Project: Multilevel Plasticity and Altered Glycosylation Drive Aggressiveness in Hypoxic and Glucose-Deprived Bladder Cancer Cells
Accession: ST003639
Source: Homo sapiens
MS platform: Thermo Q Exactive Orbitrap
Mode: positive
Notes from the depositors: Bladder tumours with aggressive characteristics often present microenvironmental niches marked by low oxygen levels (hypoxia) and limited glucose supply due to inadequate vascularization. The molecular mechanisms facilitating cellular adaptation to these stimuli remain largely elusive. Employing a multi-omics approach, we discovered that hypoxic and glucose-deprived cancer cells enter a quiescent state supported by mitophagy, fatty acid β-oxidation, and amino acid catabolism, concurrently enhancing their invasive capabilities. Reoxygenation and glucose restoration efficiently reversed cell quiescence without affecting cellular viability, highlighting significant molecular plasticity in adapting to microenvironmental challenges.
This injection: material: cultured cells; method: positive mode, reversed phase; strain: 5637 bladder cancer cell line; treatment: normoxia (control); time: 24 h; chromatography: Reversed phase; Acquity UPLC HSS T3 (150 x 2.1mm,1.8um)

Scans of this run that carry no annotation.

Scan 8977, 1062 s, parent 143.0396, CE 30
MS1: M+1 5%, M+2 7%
strong (>30%): 120.0239 102.0136 84.9604 60.9874
medium (5-30%): 97.0083 78.9978
weak (<5%): 83.0863 72.9381 60.0452

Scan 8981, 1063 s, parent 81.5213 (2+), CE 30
strong (>30%): 79.0550 71.0299 65.9944 63.0074 56.9657
medium (5-30%): 64.0151 59.5220 53.0395
weak (<5%): 150.0720 120.1278 102.2157 89.7920 67.5107 66.8693 66.0473 63.1454 60.9585 58.5056 50.5166

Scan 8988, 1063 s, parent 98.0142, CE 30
strong (>30%): 87.0047
medium (5-30%): 77.9995 74.9984 72.9379 71.9411 56.9657
weak (<5%): 96.0101 90.9483 86.0072 81.0705 56.9430

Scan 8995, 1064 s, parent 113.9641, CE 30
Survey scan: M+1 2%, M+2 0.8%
strong (>30%): 72.9379
medium (5-30%): 113.9641 79.0550
weak (<5%): 96.0813 69.0708

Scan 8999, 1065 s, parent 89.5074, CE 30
strong (>30%): 72.0452
medium (5-30%): 56.9656
weak (<5%): 87.0047 74.9984 73.0485 72.9379 72.0815

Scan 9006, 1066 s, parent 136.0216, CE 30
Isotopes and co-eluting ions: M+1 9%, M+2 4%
strong (>30%): 136.0217
weak (<5%): 109.0112

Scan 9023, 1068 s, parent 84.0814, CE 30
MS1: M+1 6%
strong (>30%): 72.0286 71.9527 56.9658
medium (5-30%): 63.0234 62.0516 57.8885

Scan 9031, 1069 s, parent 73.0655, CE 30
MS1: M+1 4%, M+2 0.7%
strong (>30%): 73.0656
medium (5-30%): 55.0552 53.0030
weak (<5%): 58.0421 55.0186

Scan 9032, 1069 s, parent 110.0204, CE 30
strong (>30%): 87.0046
medium (5-30%): 77.9994
weak (<5%): 96.0098 74.9983 72.9378 68.9829 67.0550

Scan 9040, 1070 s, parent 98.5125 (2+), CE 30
strong (>30%): 113.9641 87.0047 81.0706
medium (5-30%): 131.9745 112.9672 108.9588 87.5065 86.5063 79.0550 77.9995 74.9983 72.9379 56.9657
weak (<5%): 114.9654 96.0100 77.5011 71.9411 56.9431 55.0551

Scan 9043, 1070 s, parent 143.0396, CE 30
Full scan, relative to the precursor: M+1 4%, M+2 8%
strong (>30%): 120.0240 102.0136 84.9604 60.9874
medium (5-30%): 97.0081 78.9978
weak (<5%): 55.0552

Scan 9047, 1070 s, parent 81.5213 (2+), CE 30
strong (>30%): 79.0550 71.0299 65.9944 56.9657
medium (5-30%): 67.5107 63.0073 60.9586 53.0395
weak (<5%): 105.1249 103.4196 101.4514 98.2470 79.0317 78.8236 66.0472 64.0150 62.0249 59.8303 57.9494 55.3041 53.1800 51.4535

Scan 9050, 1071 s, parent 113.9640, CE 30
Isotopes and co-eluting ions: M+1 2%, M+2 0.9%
strong (>30%): 72.9379
medium (5-30%): 113.9641 79.0550
weak (<5%): 96.0816 90.9483 69.0707

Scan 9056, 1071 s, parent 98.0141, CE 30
strong (>30%): 87.0047
medium (5-30%): 77.9995 74.9984 72.9379 71.9410 56.9657
weak (<5%): 96.0098 90.9481 86.0074 84.0037 81.0707 65.9931 56.9431

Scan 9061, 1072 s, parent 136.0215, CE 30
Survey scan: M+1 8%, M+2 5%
strong (>30%): 136.0217
weak (<5%): 109.0110

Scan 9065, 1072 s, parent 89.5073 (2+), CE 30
strong (>30%): 72.0452
medium (5-30%): 113.9640 56.9657
weak (<5%): 131.9747 87.0048 73.0485 72.9380 72.0817

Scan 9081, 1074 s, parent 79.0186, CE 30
strong (>30%): 79.0219 63.9986
medium (5-30%): 62.0193 61.0115 56.9657
weak (<5%): 67.5106 62.9907

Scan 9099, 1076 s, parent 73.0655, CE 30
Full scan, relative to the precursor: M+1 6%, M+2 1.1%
strong (>30%): 73.0656
medium (5-30%): 55.0551
weak (<5%): 55.0187 54.4187 53.0031

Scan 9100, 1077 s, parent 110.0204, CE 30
strong (>30%): 87.0047
medium (5-30%): 77.9995
weak (<5%): 96.0099 74.9983 72.9379 68.9829 67.0550

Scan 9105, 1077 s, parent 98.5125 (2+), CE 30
strong (>30%): 113.9641 87.0047 81.0706
medium (5-30%): 131.9744 112.9673 108.9588 87.5063 86.5063 79.0550 77.9995 74.9984 72.9379 56.9657
weak (<5%): 114.9660 96.0099 77.5012 71.9410 71.0500 56.9431 55.0551

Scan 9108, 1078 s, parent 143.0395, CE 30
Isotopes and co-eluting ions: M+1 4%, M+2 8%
strong (>30%): 120.0240 102.0136 84.9604 60.9874
medium (5-30%): 97.0082 78.9978
weak (<5%): 83.0863 72.9381 60.0453

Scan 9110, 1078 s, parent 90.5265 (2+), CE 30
strong (>30%): 56.9657
medium (5-30%): 88.0237 79.0186 76.5161 73.0484 72.9379 72.0814 67.5107 58.5055
weak (<5%): 71.0299

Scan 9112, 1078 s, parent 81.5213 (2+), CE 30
strong (>30%): 79.0551 71.0298 65.9944 63.0074 56.9656
medium (5-30%): 64.0152 62.0245 60.9586 53.0395
weak (<5%): 108.7751 89.8542 88.6912 72.4730 53.7393 53.7365

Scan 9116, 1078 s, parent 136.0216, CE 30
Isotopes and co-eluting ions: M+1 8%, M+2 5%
strong (>30%): 136.0217
weak (<5%): 109.0112

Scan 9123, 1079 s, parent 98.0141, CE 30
strong (>30%): 87.0047
medium (5-30%): 77.9995 74.9984 72.9379 71.9410 56.9657
weak (<5%): 96.0098 90.9483 86.0074 81.0705 65.9931 56.9431

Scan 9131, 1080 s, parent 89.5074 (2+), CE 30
strong (>30%): 72.0452
medium (5-30%): 113.9641 72.9379 56.9657
weak (<5%): 87.0047 73.0486 72.0815 71.9301
